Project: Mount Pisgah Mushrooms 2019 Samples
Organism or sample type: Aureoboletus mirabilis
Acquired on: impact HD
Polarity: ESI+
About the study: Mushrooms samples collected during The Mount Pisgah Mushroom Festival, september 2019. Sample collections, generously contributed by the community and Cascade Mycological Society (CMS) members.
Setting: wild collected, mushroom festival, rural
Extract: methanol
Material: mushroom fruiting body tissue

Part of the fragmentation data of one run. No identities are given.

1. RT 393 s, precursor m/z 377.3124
    Peak m/z            I
      69.038           39
      83.057           40
      93.042           46
     107.058          102
     121.075           38
     142.054           59
     143.062           38
     149.109          105
     157.079          999
     158.082          115
     159.094          621
     160.100           80
     163.130           37
     171.097          139
     183.097           65
     195.094           53
     197.113           86
     199.131           35
     209.116           35
     211.126           35
     223.134           65
     237.149           34
     249.149           92
     250.157           33
     251.161           63
     253.182           74
     375.295          143
     377.312          573

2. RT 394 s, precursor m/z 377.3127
    Peak m/z            I
      69.039           34
      81.041           45
      93.042           46
      95.057           30
     107.059           63
     121.077           52
     135.094           42
     142.054           68
     149.110          110
     157.079          999
     158.083          147
     159.095          589
     160.098           61
     163.128           34
     171.097           91
     183.097           34
     197.114           82
     211.131           60
     223.132           33
     237.149           37
     249.150           46
     251.165           60
     252.173           57
     253.179           64
     375.299           74
     377.313          705

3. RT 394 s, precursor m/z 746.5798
    Peak m/z            I
     167.049          944
     207.083          213
     264.255          204
     272.245          293
     275.227          224
     280.252          304
     290.237          169
     292.252          787
     293.252          215
     310.263          293
     317.198          352
     319.214          672
     321.228          196
     348.281          174
     435.283          195
     441.298          192
     453.295          391
     546.485          415
     547.491          170
     548.502          176
     564.496          478
     565.498          203
     566.513          202
     653.476          999
     654.483          187
     730.559          210
     743.523          810
     744.528          436

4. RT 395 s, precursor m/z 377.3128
    Peak m/z            I
      81.040           56
      95.054           41
     105.042           46
     107.059           83
     109.075           48
     121.075           57
     129.047           53
     133.081           35
     142.055           96
     149.109          135
     155.063           57
     156.069           32
     157.079          999
     158.083           59
     159.095          505
     160.098           63
     171.095           72
     173.115           45
     185.116           37
     195.097           30
     197.113           89
     209.112           32
     249.149           40
     251.168           53
     377.314          473

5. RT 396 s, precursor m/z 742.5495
    Peak m/z            I
      93.042           81
      94.037          128
     105.043           74
     167.049          129
     181.139          113
     254.232           62
     261.205           60
     272.245          168
     273.209          141
     278.235          335
     279.239           95
     290.236          999
     291.237          215
     292.251          103
     308.248          294
     309.251           56
     348.281          143
     364.312          107
     453.294           56
     532.470           83
     544.471          325
     545.473           96
     546.481           87
     562.482          497
     563.485          295
     564.490           89
     724.537           91
     725.537           57

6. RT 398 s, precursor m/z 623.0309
    Peak m/z            I
     269.923           43
     289.931           44
     331.942          104
     351.949           66
     371.965           43
     393.964          204
     413.971          111
     415.967          120
     455.981          206
     457.978           49
     475.990          167
     477.984          323
     478.988           44
     540.003          807
     541.008          107
     558.017          256
     620.414           40
     620.452           46
     621.419           52
     623.033          999

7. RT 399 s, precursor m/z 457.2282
    Peak m/z            I
      83.056          113
      95.058           47
      97.074           58
     107.057           75
     109.073          137
     120.940          154
     135.094           50
     163.128           44
     175.128           84
     176.975           80
     194.984          415
     200.184          150
     252.252           85
     263.219           53
     264.259           49
     270.263           45
     282.267          265
     283.267          109
     300.279          323
     301.279           79
     337.264          864
     338.267          263
     339.276           90
     377.259          240
     378.266           81
     439.211          152
     455.348           86
     457.225          999

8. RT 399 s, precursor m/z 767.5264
    Peak m/z            I
     184.056           54
     187.021           49
     236.134          129
     315.219           47
     317.234          315
     318.236           56
     455.272           33
     474.375          118
     475.376           36
     479.269           90
     480.278           60
     481.289          999
     482.293          513
     482.383           31
     483.300          132
     484.394           40
     497.286           42
     500.390          167
     501.396           50
     502.407          300
     503.409           84
     685.501           33
     764.509           48
     764.564           42
     764.642           85
     765.531           68
     765.638           62
     767.529          175

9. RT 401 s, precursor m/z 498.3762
    Peak m/z            I
      95.057           47
     109.076           32
     121.075           35
     125.071           37
     135.094           43
     144.079           44
     154.988           37
     191.161           48
     209.171           35
     236.134          999
     237.138          128
     263.223           30
     337.263           97
     338.269           50
     353.237           33
     409.285           37
     457.228           42
     480.364          135
     481.372           42
     496.359           67
     498.375          573

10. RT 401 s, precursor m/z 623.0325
    Peak m/z            I
     269.924           48
     291.923           40
     331.945           75
     351.949           75
     373.952           44
     393.965          149
     413.970          110
     415.967          108
     455.982          176
     457.229           49
     457.977           50
     475.990          178
     477.986          275
     540.004          838
     541.009          106
     558.014          330
     620.410          600
     620.912          412
     621.414          205
     623.031          999

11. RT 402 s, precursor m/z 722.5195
    Peak m/z            I
      95.057            6
     120.940            9
     263.223            7
     293.200           10
     496.324            6
     560.463            6
     599.503           23
     600.510            9
     601.516            5
     621.486           37
     622.491           19
     623.486            6
     629.476           10
     719.461           17
     720.469           12
     722.520          999

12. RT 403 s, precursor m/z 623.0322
    Peak m/z            I
     287.932           56
     289.932           74
     331.943           58
     333.940           46
     351.952           63
     353.947           53
     373.955           43
     393.962          158
     395.960           55
     413.970          127
     415.966          105
     455.981          183
     457.978           58
     475.990          145
     477.986          303
     478.983           44
     540.003          874
     541.002           96
     558.015          346
     620.410           53
     620.911           48
     621.410           49
     621.470          248
     623.032          999

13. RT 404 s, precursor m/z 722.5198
    Peak m/z            I
      95.057           13
     117.065           10
     120.940           36
     123.093           11
     157.078           11
     186.105           12
     263.219           19
     293.198           34
     329.143           11
     331.210           10
     335.211           11
     413.260           12
     439.214           17
     447.295            9
     589.476           10
     599.499           82
     600.504           33
     601.517           19
     605.458           10
     621.485          111
     622.487           68
     623.499           19
     627.467           12
     629.479           36
     686.460           10
     719.463           56
     720.472           25
     722.519          999

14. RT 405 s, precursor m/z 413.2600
    Peak m/z            I
      81.040           36
      93.042           30
      95.062           17
     105.041           20
     107.059           40
     117.046           16
     119.057           23
     123.089           18
     147.095           27
     149.110           20
     154.989           33
     159.094           17
     161.108           18
     163.089           16
     163.127           17
     170.984           56
     173.077           17
     175.134           20
     188.997          204
     191.090           16
     199.139           21
     301.129          523
     302.135           68
     411.328           69
     413.259          999

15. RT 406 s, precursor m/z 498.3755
    Peak m/z            I
      98.957           37
     144.079           31
     154.990           45
     236.134          999
     237.136          121
     263.225           41
     337.261           97
     338.268           41
     457.229           36
     480.366          108
     481.367           43
     495.296          762
     496.301          400
     498.375          629

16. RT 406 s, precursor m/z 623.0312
    Peak m/z            I
     289.928           68
     331.947           93
     351.951           61
     373.954           42
     393.963          155
     413.972          115
     415.964           92
     455.983          165
     457.977           47
     475.990          188
     477.985          258
     478.983           39
     540.005          790
     541.004           80
     558.014          235
     623.032          999

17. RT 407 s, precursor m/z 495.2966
    Peak m/z            I
      95.056           16
      98.957           21
     144.078           20
     147.095           15
     154.989           35
     173.000           17
     236.134          492
     237.138           29
     263.222           18
     337.263          116
     338.266           18
     339.282           23
     409.287           21
     480.362           46
     481.364           17
     493.326           34
     493.377           44
     495.296          999

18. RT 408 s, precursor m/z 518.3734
    Peak m/z            I
     184.053           41
     249.053           46
     305.120          276
     306.122           73
     361.184          999
     362.189          262
     417.251          408
     418.254          129
     433.286           89
     473.314          152
     474.315           55

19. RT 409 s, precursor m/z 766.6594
    Peak m/z            I
     149.112           16
     236.132          109
     456.361           32
     472.353           19
     474.378           69
     475.379           23
     479.272           67
     481.289          201
     482.290           34
     482.376           24
     484.394           38
     497.287           16
     498.283           18
     500.392           98
     501.391           40
     502.407          226
     503.413           76
     528.431           17
     629.487           16
     732.581           41
     748.569           16
     750.589           35
     751.602           26
     763.552           35
     763.633           31
     764.516           32
     764.641           75
     766.660          999

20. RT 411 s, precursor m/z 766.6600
    Peak m/z            I
     144.079           25
     236.134           98
     237.138           14
     474.373          103
     475.377           31
     479.268           34
     481.289          285
     482.290           75
     482.383           46
     484.396           49
     497.286           24
     500.392          138
     501.395           31
     502.405          285
     503.413           93
     504.416           24
     512.349           15
     528.427           21
     628.482           19
     732.584           18
     750.589           63
     763.514           16
     763.565           27
     763.631           26
     764.518           22
     764.580           31
     764.635           72
     766.658          999

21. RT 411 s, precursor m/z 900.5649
    Peak m/z            I
     152.047           30
     184.055           82
     188.072           59
     220.020           87
     263.225           31
     268.044           38
     286.056           49
     304.067           45
     597.487          999
     598.492          413
     599.493          104
     816.522           51

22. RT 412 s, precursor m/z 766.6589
    Peak m/z            I
     144.077           22
     236.133          102
     237.135           21
     317.236           24
     474.373           81
     481.288          449
     482.293          173
     482.386           42
     483.292           32
     484.394           30
     497.280           22
     500.392          101
     501.393           28
     502.408          266
     503.411           80
     528.417           26
     628.477           28
     732.587           22
     748.574           22
     750.589           95
     751.597           36
     763.528           34
     763.569           28
     763.628           22
     764.515           26
     764.552           26
     764.643           81
     766.659          999

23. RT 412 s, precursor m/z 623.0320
    Peak m/z            I
     331.943          109
     351.952           55
     393.964          195
     411.970           43
     413.970          129
     415.966          116
     455.982          162
     457.980           59
     475.990          208
     477.984          263
     540.005          905
     541.010          109
     558.012          267
     621.426           74
     623.031          999

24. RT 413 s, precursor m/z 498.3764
    Peak m/z            I
     144.079           40
     154.988           71
     236.134          999
     237.136           73
     337.266          135
     338.266           33
     480.368          109
     482.375           31
     496.359           86
     498.377          681

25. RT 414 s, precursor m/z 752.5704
    Peak m/z            I
     187.016          486
     259.229          172
     276.256          999
     277.259          166
     294.267          169
     461.263          232
     462.267          237
     463.278          707
     464.281          440
     465.287          164
     472.358          212
     496.364          152
     554.492          278
     565.384          371
     566.384          222
     597.484          360
     619.471          180
     635.466          554
     636.467          242
     653.471          215
     663.366          364
     664.372          167
     717.445          202
     732.578          871
     733.586          470
     734.585          247
     749.547          407
     750.528          270

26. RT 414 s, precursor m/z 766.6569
    Peak m/z            I
     144.078           17
     236.135          105
     337.265           17
     456.367           20
     474.375          133
     475.376           30
     481.293           40
     482.383           26
     484.395           52
     500.390          105
     501.390           34
     502.409          257
     503.409           77
     512.356           23
     528.415           19
     628.481           30
     629.478           28
     668.505           24
     669.512           25
     732.579           39
     748.597           18
     750.592          110
     751.590           75
     763.537           30
     763.638           20
     764.559           30
     764.642           89
     766.658          999

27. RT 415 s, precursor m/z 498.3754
    Peak m/z            I
      95.058           45
      98.956           32
     144.079           49
     154.987           52
     236.134          999
     237.139          111
     337.267           90
     480.364          173
     481.367           45
     496.372           43
     498.376          521

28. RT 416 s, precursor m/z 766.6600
    Peak m/z            I
     144.079           30
     236.134          128
     456.364           38
     474.374          156
     475.377           48
     481.289           30
     482.380           28
     484.396           27
     497.284           22
     500.393          116
     501.393           52
     502.408          257
     503.412           89
     504.411           21
     613.480           17
     628.476           17
     629.481           25
     668.505           36
     732.576           45
     750.594          107
     751.592           33
     763.525           21
     763.563           23
     763.622           21
     764.505           21
     764.557           19
     764.648           53
     766.660          999

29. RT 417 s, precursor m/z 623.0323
    Peak m/z            I
     289.931           75
     291.924           56
     331.943           96
     333.939           36
     351.954           66
     373.958           42
     393.965          183
     413.969           87
     415.965          112
     455.983          153
     457.978           40
     475.989          176
     477.987          327
     478.983           48
     540.005          905
     541.005           94
     558.016          240
     621.431           38
     621.465           41
     623.032          999

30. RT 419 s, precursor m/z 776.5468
    Peak m/z            I
     104.042           43
     184.053           36
     261.208           44
     262.237           47
     263.226           38
     306.270           54
     324.279          155
     325.281           40
     337.264          999
     338.267          243
     339.269           33
     342.291          474
     343.293          113
     360.304          147
     361.310           39
     498.376           42
     520.299           36
     597.486          146
     598.490           67
     758.594          129
     759.594           58
     773.422           31
     776.548          202

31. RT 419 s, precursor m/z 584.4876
    Peak m/z            I
     144.079           47
     236.134          577
     237.137           86
     238.138           17
     321.232           20
     553.381           36
     566.476          190
     567.484           56
     581.464           20
     582.403           33
     584.488          999

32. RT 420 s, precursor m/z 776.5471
    Peak m/z            I
      86.031           45
     102.027           30
     104.044           64
     184.054           43
     261.209           31
     306.269          100
     324.280          274
     325.283           64
     337.264          999
     338.267          254
     339.270           30
     342.291          672
     343.294          165
     360.302          321
     361.307           64
     496.358           44
     514.311           31
     520.303           35
     597.486          125
     598.492           41
     758.535           72
     758.595          126
     759.596           73
     776.546          214

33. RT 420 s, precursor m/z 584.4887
    Peak m/z            I
     144.079           50
     236.134          648
     237.137           69
     282.269           22
     566.474          171
     567.482           81
     584.487          999

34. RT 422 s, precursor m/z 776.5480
    Peak m/z            I
      86.031           58
      95.056           31
     102.029           52
     104.044           57
     184.054           67
     236.134           30
     300.277           35
     306.267           91
     324.279          227
     325.284           52
     337.265          999
     338.267          250
     342.291          754
     343.296          153
     360.302          254
     361.307           45
     496.358           80
     497.365           31
     498.378           70
     520.298           39
     597.489           77
     598.490           54
     758.595          381
     759.598          169
     760.601           48
     773.415           32
     776.547          225

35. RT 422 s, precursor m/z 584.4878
    Peak m/z            I
     144.080           33
     236.134          716
     237.135           64
     566.476          142
     567.478           71
     584.487          999

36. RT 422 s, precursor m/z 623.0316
    Peak m/z            I
     274.915           40
     287.936           49
     331.945           88
     333.939           42
     351.949           60
     353.950           48
     373.960           39
     393.964          161
     395.963           49
     413.973           91
     415.966           93
     416.962           38
     455.985          159
     457.229           54
     457.987           67
     475.991          210
     477.987          355
     478.988           50
     540.005          865
     541.011          100
     558.017          237
     559.021           49
     621.501          142
     623.032          999

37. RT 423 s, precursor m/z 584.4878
    Peak m/z            I
     144.079           28
     236.134          757
     237.136           51
     566.479          155
     567.479           78
     584.488          999

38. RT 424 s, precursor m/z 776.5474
    Peak m/z            I
     102.027           50
     184.054          125
     236.133           60
     276.256          212
     277.258           64
     306.268           57
     324.279          180
     337.264          649
     338.268          169
     342.289          414
     343.293           57
     360.301          131
     478.353           49
     496.362          174
     497.367           71
     498.376          195
     499.379           67
     530.490          102
     548.501          107
     597.491           84
     598.488           55
     710.564           54
     711.564           57
     758.596          999
     759.599          566
     760.607          137
     773.567           46
     776.544          185

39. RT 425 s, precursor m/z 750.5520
    Peak m/z            I
     496.322            5
     750.552          999

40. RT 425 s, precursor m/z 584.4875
    Peak m/z            I
     144.078           26
     236.134          659
     237.138           81
     566.478          186
     567.478           84
     584.487          999

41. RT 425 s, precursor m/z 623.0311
    Peak m/z            I
     289.931           80
     331.945           55
     351.952           89
     353.945           59
     393.963          203
     395.960           49
     413.970           99
     415.963          102
     455.983          172
     457.979           63
     475.988          169
     477.987          356
     540.003          875
     541.005          102
     558.016          279
     620.455           41
     621.492           52
     623.033          999

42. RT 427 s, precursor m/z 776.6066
    Peak m/z            I
     184.054           62
     236.135           83
     276.256           84
     480.364           40
     496.360          230
     497.364           64
     498.376          143
     499.380           51
     530.494           43
     758.596          999
     759.599          559
     760.602          141
     761.608           34

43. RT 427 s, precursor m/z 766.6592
    Peak m/z            I
     144.078           10
     236.133          114
     456.358           19
     474.376           80
     475.380           30
     482.380           35
     484.393           29
     485.398           11
     500.391          123
     501.395           33
     502.407          250
     503.413           70
     504.416           12
     510.337            9
     512.357           11
     528.354           12
     528.422           15
     628.478           12
     662.509           10
     732.574           15
     733.582           12
     748.571           30
     749.578           17
     750.584           15
     751.588           10
     763.633           18
     764.643           44
     766.658          999

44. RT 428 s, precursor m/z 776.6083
    Peak m/z            I
     236.135           87
     272.246           43
     276.256          170
     277.260           46
     368.308           32
     478.346           41
     480.362           39
     496.361          279
     497.364           89
     498.374          171
     499.379           57
     530.493           72
     548.505           62
     549.504           35
     710.558           51
     758.596          999
     759.600          544
     760.604          138

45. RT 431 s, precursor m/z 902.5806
    Peak m/z            I
     188.072           59
     220.019           93
     263.223           56
     304.067           47
     599.503          999
     600.506          451
     601.511          122
     818.538           71
     819.541           38

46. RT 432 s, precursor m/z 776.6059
    Peak m/z            I
     236.135           77
     271.227           40
     276.255           46
     337.262           42
     478.350           46
     480.366           44
     496.362          231
     497.364           82
     498.376          147
     499.379           48
     758.595          999
     759.599          546
     760.601          119
     761.608           36

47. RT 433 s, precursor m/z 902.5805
    Peak m/z            I
     188.073           73
     220.021           85
     263.224           59
     304.067           54
     599.503          999
     600.506          398
     601.510          103
     818.538           46

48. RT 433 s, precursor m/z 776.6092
    Peak m/z            I
     167.048           38
     236.134           78
     271.229           92
     478.352           34
     480.363           33
     496.361          265
     497.362           74
     498.376          125
     499.377           37
     731.565           60
     758.596          999
     759.600          562
     760.602          145
     761.612           44

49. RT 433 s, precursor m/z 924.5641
    Peak m/z            I
     163.988           83
     206.001          150
     228.067           58
     290.028          356
     308.040          149
     326.051          999
     327.052           83
     599.502           68
     600.506           41
     621.485           98
     622.495           50
     719.461          142
     720.466           43
     762.508           47
     763.512           41
     888.537           95
     921.766           32
     924.564          401

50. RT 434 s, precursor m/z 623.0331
    Peak m/z            I
     269.923           58
     287.935           55
     291.927           56
     331.945          101
     351.951           55
     353.946           47
     393.961          203
     413.972           90
     415.968          177
     455.983          153
     457.981           44
     475.990          158
     477.985          324
     540.004          916
     541.000           68
     558.017          290
     621.406           66
     621.465           64
     623.030          999

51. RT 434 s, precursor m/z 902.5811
    Peak m/z            I
     188.073           61
     220.021           71
     263.222           54
     268.045           35
     304.067           45
     599.503          999
     600.507          427
     601.510          102
     818.538           46
